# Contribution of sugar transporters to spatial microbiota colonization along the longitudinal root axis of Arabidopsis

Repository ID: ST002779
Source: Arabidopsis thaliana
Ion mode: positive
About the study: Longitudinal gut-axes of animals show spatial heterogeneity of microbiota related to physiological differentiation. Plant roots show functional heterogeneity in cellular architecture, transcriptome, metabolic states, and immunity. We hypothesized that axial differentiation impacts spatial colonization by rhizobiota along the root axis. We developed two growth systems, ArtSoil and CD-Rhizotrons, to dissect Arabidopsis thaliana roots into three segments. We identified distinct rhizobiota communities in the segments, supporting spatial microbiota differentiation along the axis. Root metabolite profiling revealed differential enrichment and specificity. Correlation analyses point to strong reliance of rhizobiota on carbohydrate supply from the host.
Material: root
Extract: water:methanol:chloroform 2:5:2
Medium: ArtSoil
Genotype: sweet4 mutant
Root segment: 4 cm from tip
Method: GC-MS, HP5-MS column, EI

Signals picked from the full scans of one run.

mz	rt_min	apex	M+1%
163.0	5.11	1.9e5	16
178.1	5.11	3.5e4	18
176.1	5.12	7.0e4	19
146.1	5.12	5.0e4	-
171.1	5.13	2.2e6	18
78.0	5.13	1.6e5	-
186.1	5.13	1.4e5	18
64.0	5.13	6.9e4	-
155.0	5.13	5.6e4	-
100.0	5.13	3.9e4	-
157.0	5.13	2.9e4	18
99.0	5.13	2.8e4	-
141.0	5.13	2.8e4	18
71.1	5.13	2.4e4	-
151.0	5.14	2.5e5	15
131.0	5.14	5.6e4	-
258.0	5.14	5.4e4	20
204.1	5.14	5.1e4	18
66.1	5.14	3.5e4	-
192.0	5.14	1.8e4	21
191.1	5.25	1.9e4	18
117.0	5.25	1.8e4	-
204.1	5.30	1.7e4	22
184.0	5.32	2.9e5	11
214.0	5.32	1.3e5	12
229.1	5.32	5.0e4	14
103.0	5.32	4.8e4	-
143.0	5.32	3.8e4	-
140.0	5.32	2.4e4	8
120.0	5.32	2.0e4	13
73.1	5.35	5.1e5	10
200.1	5.35	3.7e5	12
108.0	5.35	5.4e4	11
89.0	5.35	5.0e4	-
199.1	5.35	3.7e4	-
88.1	5.35	3.6e4	-
80.1	5.35	3.1e4	-
81.0	5.35	2.1e4	-
191.1	5.37	4.1e4	17
103.0	5.37	2.9e4	-
66.0	5.37	2.3e4	-
281.0	5.39	9.9e4	27
221.1	5.40	1.3e5	24
263.1	5.40	3.2e4	27
160.0	5.41	1.7e4	16
132.1	5.46	1.8e4	-
71.1	5.50	2.5e4	-
85.1	5.50	1.8e4	-
113.0	5.56	4.2e4	11
281.0	5.62	2.5e4	29
104.1	5.66	1.6e4	-
71.1	5.74	2.6e4	-
102.1	5.80	5.2e4	-
175.1	5.85	1.9e4	15
131.1	5.86	5.6e4	-
152.0	5.93	2.1e5	14
166.1	5.93	3.1e4	-
167.1	5.93	2.5e4	20
207.0	5.96	2.1e5	21
295.1	5.96	6.2e4	33
85.1	6.13	2.5e4	-
71.1	6.13	3.1e4	-
207.0	6.16	3.0e5	22
295.1	6.16	8.4e4	30
199.0	6.17	6.3e4	13
117.1	6.21	1.2e5	15
191.1	6.21	3.4e4	-
190.1	6.21	3.3e4	-
66.0	6.21	1.8e4	-
173.1	6.31	1.8e4	15
207.0	6.38	1.7e4	21
154.0	6.56	4.2e4	16
83.1	6.61	1.7e4	-
201.1	6.62	4.9e4	16
71.1	6.62	1.6e4	-
187.1	6.67	1.7e4	16
116.1	6.69	1.7e5	13
102.1	6.86	5.3e4	-
83.1	6.87	3.6e4	10
97.1	6.87	3.4e4	12
169.1	6.87	3.8e4	12
154.1	6.87	3.6e4	-
87.1	6.87	1.8e4	-
281.0	6.91	3.9e4	29
83.1	6.94	3.6e4	-
97.1	6.94	3.1e4	13
154.1	6.94	3.5e4	10
169.1	6.94	3.5e4	12
87.1	6.94	1.7e4	-
84.1	6.99	7.4e4	8
183.1	6.99	3.5e4	-
211.1	6.99	1.8e4	-
265.1	6.99	5.2e4	18
226.1	6.99	3.7e4	16
142.1	6.99	2.0e4	-
152.0	7.07	6.8e4	16
167.1	7.07	2.4e4	15
147.1	7.12	2.7e6	17
73.1	7.12	1.7e6	10
133.0	7.12	9.0e5	18
